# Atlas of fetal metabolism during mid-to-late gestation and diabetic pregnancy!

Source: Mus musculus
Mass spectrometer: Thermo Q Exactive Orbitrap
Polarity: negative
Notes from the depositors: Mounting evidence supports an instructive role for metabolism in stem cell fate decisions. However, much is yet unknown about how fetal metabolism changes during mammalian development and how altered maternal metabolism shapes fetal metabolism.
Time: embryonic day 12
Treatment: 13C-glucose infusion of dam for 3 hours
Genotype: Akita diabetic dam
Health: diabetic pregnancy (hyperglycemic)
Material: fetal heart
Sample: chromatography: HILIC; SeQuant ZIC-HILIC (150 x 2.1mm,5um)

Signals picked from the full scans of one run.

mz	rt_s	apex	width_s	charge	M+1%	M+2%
417.187	441	4.2e4	34	-	-	-
316.114	441	4.1e4	65	-	-	-
232.082	441	4.0e4	22	-	-	-
122.044	441	3.9e4	19	-	-	-
376.134	441	3.9e4	22	-	-	-
201.039	441	3.9e4	68	-	-	-
88.042	441	3.8e4	12	-	-	-
209.044	441	3.4e4	22	-	-	-
118.040	444	2.3e5	31	-	-	-
276.084	444	1.9e5	28	-	-	-
164.996	444	1.9e5	25	-	-	-
180.058	444	1.8e5	31	-	-	-
105.036	444	1.8e5	31	-	-	-
310.124	444	1.8e5	22	-	-	-
145.042	444	1.5e5	19	-	-	-
145.079	444	1.4e5	25	-	-	-
74.022	444	1.4e5	31	-	-	-
167.022	444	1.4e5	12	-	-	-
181.062	444	1.4e5	31	-	-	-
123.047	444	1.3e5	37	-	-	-
167.064	444	1.2e5	34	-	-	-
165.010	444	1.2e5	16	-	-	-
114.026	444	1.1e5	28	-	-	-
145.054	444	1.1e5	22	-	-	-
279.076	444	9.7e4	25	-	-	-
102.026	444	9.5e4	40	-	-	-
366.108	444	8.5e4	28	-	-	-
395.079	444	8.2e4	22	-	-	-
228.080	444	7.9e4	22	-	-	-
211.081	444	7.6e4	25	-	-	-
436.111	444	7.5e4	28	-	-	-
316.145	444	6.3e4	19	-	-	-
311.128	444	6.2e4	16	-	-	-
247.031	444	5.9e4	22	-	-	-
511.159	444	5.7e4	12	-	-	-
343.081	444	5.2e4	37	-	-	-
636.174	444	5.2e4	12	-	-	-
262.056	444	5.0e4	37	-	-	-
72.016	444	5.0e4	31	-	-	-
364.101	444	4.7e4	13	-	-	-
349.065	444	4.6e4	16	-	-	-
358.080	444	4.3e4	16	-	-	-
103.030	444	4.3e4	25	-	-	-
95.012	444	3.9e4	40	-	-	-
667.118	444	3.8e4	13	-	-	-
152.042	444	3.5e4	16	-	-	-
113.034	447	2.3e5	25	-	-	-
361.091	447	2.3e5	22	1	23	24
328.134	447	2.2e5	19	1	28	-
391.102	447	1.8e5	22	1	36	23
271.068	447	1.3e5	22	-	-	-
214.013	447	1.0e5	28	-	-	-
397.122	447	1.0e5	22	-	-	-
114.018	447	9.8e4	22	-	-	-
73.568	447	9.4e4	25	-	-	-
116.034	447	9.0e4	31	-	-	-
291.085	447	8.5e4	19	-	-	-
120.037	447	8.3e4	34	-	-	-
115.030	447	7.8e4	34	-	-	-
112.050	447	7.5e4	34	-	-	-
167.042	447	7.4e4	22	-	-	-
912.129	447	7.3e4	22	-	-	-
330.141	447	7.3e4	19	-	-	-
110.007	447	7.0e4	15	-	-	-
273.075	447	6.5e4	22	-	-	-
165.074	447	6.3e4	31	-	-	-
808.169	447	5.5e4	13	-	-	-
277.058	447	5.0e4	19	-	-	-
526.117	447	4.7e4	13	-	-	-
359.118	447	4.3e4	25	-	-	-
121.013	447	4.1e4	31	-	-	-
527.087	447	4.0e4	12	-	-	-
95.023	447	2.6e4	16	-	-	-
267.091	450	1.8e5	22	-	-	-
241.011	450	1.6e5	28	1	25	-
165.043	450	1.5e5	28	-	-	-
242.097	450	1.5e5	25	-	-	-
191.055	450	1.2e5	37	-	-	-
317.129	450	1.2e5	19	-	-	-
292.058	450	1.1e5	19	-	-	-
145.082	450	1.0e5	19	-	-	-
269.097	450	9.9e4	22	-	-	-
376.100	450	7.6e4	25	-	-	-
164.989	450	7.6e4	18	-	-	-
771.120	450	6.9e4	19	-	-	-
418.112	450	5.9e4	15	-	-	-
793.170	450	5.4e4	16	-	-	-
239.087	450	5.3e4	22	-	-	-
139.006	450	4.6e4	43	-	-	-
596.083	450	4.3e4	22	-	-	-
163.051	450	3.7e4	49	-	-	-
371.082	450	3.7e4	22	-	-	-
182.946	450	3.5e4	163	-	-	-
270.101	450	3.4e4	22	-	-	-
377.103	450	3.3e4	22	-	-	-
271.104	450	3.0e4	12	-	-	-
96.975	450	2.8e4	49	-	-	-
196.027	454	1.6e5	22	-	-	-
417.094	454	1.5e5	18	-	-	-
321.129	454	1.2e5	22	-	-	-
